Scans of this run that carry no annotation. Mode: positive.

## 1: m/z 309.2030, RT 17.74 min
277.1777	100
245.1515	75
309.2043	30
137.0599	8
291.1393	5
291.1951	4
141.0737	4
291.1018	4
263.1440	4
107.0858	3
81.0699	3
147.1171	3
109.1014	3
291.1764	3
291.1580	3
123.1170	3
135.1169	2
235.1486	2
281.1542	2
231.1752	2
69.0701	2
197.1330	2
171.1170	2
157.1013	2
95.0858	2
263.1072	2

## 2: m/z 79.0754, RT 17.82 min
63.9979	100
61.0108	35
62.0187	9
62.9901	4

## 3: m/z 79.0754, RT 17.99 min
63.9979	100
61.0108	34
62.0187	9
62.9901	3

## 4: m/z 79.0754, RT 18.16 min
63.9979	100
61.0108	35
62.0186	9
62.9901	4

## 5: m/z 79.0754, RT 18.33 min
63.9979	100
61.0109	34
62.0187	8
62.9901	3

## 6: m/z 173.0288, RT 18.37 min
159.0134	100
173.0291	26
144.9977	10
130.9820	9
156.9978	5
116.9664	5
145.1015	5
131.0857	4
111.0442	4
155.0706	4

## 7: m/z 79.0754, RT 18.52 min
63.9979	100
61.0108	34
62.0186	8
62.9901	3

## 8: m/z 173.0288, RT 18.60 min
159.0134	100
173.0291	24
130.9820	9
144.9977	9
156.9978	5
116.9663	5
131.0858	4
155.0704	4
111.0443	4
145.1012	4

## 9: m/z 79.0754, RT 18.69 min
63.9979	100
61.0108	34
62.0187	9
62.9901	4

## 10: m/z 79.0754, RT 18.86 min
63.9979	100
61.0109	35
62.0187	8
62.9901	4

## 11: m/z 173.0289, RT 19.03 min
159.0134	100
173.0292	25
144.9978	10
130.9821	9
156.9978	5
116.9664	5
155.0706	4
145.1013	3
131.0856	3
111.0444	2

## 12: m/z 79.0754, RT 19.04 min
63.9979	100
61.0109	34
62.0187	8
62.9901	4

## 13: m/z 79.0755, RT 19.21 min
63.9979	100
61.0109	34
62.0187	9
62.9901	4

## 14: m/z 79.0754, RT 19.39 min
63.9979	100
61.0109	34
62.0187	8
62.9901	4

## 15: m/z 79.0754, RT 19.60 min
63.9979	100
61.0109	34
62.0187	8
62.9901	4

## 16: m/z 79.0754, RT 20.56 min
63.9980	100
61.0109	33
62.0187	9
62.9902	4

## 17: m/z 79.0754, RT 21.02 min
63.9980	100
61.0109	33
62.0187	8
62.9901	4

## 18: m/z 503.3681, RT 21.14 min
89.0598	100
57.0702	35
133.0860	29
71.0857	26

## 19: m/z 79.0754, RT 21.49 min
63.9979	100
61.0109	33
62.0187	8
62.9901	3

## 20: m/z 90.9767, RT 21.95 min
65.0389	100
72.2408	61
80.1689	54
50.9537	51
53.6429	50
62.7362	49

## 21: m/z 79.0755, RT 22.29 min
63.9979	100
61.0109	33
62.0187	8
62.9901	4

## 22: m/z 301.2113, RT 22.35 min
301.2124	100
208.2174	6
221.1165	5
90.9119	5
297.7304	5
50.9281	4
144.9571	4

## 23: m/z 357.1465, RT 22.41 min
357.1474	100
315.1778	2
139.1425	1
75.9003	1
109.1262	1
57.0703	1
170.8450	1
85.9965	1
102.9077	1
57.0731	1
111.0751	1

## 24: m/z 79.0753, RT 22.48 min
63.9979	100
61.0109	35
62.0187	9
62.9901	4

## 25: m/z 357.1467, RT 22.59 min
357.1473	100
57.0702	1
71.0856	1
89.0597	1
123.8568	1
271.8854	1

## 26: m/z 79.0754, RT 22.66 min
63.9979	100
61.0109	33
62.0187	8
62.9901	4

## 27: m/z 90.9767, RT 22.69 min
65.0387	100
54.3474	44
51.9642	41
74.1205	40
72.1243	39
73.1516	36
51.4722	35

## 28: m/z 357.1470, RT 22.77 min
357.1474	100
144.9346	1
57.0701	1
89.0596	1
197.8999	1
223.2038	1
95.9594	1
291.6983	1
276.1858	1
271.7234	1

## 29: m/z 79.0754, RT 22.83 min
63.9979	100
61.0109	33
62.0187	8
62.9901	3

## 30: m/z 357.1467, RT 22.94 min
357.1474	100
315.1785	1
144.9348	1

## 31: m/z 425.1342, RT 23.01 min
357.1472	100
365.1939	31
281.1363	9
191.1069	4

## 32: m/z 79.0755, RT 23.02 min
63.9979	100
61.0109	33
62.0187	8
62.9901	4

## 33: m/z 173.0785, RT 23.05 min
159.0135	100
173.0788	47
130.9821	9
144.9977	8
116.9664	6
156.9979	6
155.0704	3

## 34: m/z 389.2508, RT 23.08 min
389.2514	100
357.1476	12
207.2370	1
207.2493	1

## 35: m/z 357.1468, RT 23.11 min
357.1475	100
315.1776	1
144.9342	1
66.9350	1
222.7500	1

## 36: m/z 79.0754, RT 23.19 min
63.9979	100
61.0109	33
62.0187	9
62.9901	4

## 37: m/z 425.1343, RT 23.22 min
357.1472	100
365.1937	34
281.1361	14
309.1310	4
369.1531	2
207.0629	2

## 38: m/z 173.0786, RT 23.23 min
159.0134	100
173.0788	59
144.9978	10
130.9822	8
156.9979	7
116.9661	5
141.0030	2

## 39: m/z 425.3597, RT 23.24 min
425.3602	100
357.1472	35
365.1937	12
281.1360	4
309.1304	1
322.3112	1
207.0629	1

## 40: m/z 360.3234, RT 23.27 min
360.3241	100
66.9362	7

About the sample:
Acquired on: Q Exactive HF
Study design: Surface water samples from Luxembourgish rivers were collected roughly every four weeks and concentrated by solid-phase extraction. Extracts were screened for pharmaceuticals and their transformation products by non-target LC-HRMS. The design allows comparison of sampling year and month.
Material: river surface water
Extract: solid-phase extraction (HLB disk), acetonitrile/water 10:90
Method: LC-HRMS Q Exactive HF, positive mode
Setting: river, Luxembourg monitoring
Project: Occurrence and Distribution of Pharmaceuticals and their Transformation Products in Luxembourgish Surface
